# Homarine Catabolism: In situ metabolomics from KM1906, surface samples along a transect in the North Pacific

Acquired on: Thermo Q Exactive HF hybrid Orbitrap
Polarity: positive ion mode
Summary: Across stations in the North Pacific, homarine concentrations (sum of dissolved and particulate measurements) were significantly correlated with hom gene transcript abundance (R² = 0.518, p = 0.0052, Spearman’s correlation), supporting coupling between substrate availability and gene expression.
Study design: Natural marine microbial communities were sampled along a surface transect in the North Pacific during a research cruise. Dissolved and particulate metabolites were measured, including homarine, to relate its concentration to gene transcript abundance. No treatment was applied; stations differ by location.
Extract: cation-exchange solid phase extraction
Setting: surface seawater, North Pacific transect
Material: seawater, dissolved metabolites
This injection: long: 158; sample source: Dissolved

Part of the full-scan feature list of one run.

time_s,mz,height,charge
6,100.051,2.5e5,-
6,139.018,2.3e5,-
6,125.070,2.3e5,-
6,123.041,2.1e5,-
7,87.092,3.3e6,-
7,75.101,2.5e6,1
7,89.108,1.0e6,1
7,62.983,5.9e5,-
7,234.918,5.6e5,-
7,383.400,4.1e5,-
7,168.946,3.0e5,-
7,318.901,1.6e5,-
7,67.042,1.4e5,-
7,380.901,1.3e5,-
7,73.078,1.2e5,-
7,296.918,1.1e5,-
7,127.087,1.0e5,-
7,227.639,1.0e5,-
8,128.954,2.9e6,1
8,274.911,2.8e5,-
8,144.928,2.3e5,-
8,340.883,1.7e5,-
8,145.170,1.2e5,-
9,132.122,1.3e5,-
9,319.896,1.2e5,-
9,108.081,1.0e5,-
9,253.924,9.6e4,-
9,74.097,5.1e7,1
9,324.077,7.9e5,-
9,397.167,4.7e5,-
9,369.135,2.7e5,-
9,75.094,2.0e5,-
9,107.967,1.2e5,-
9,438.194,1.2e5,-
9,410.162,9.6e4,-
10,339.265,4.8e5,1
10,284.197,4.7e5,1
10,520.356,2.5e5,1
10,367.095,1.4e5,-
10,88.113,1.4e5,-
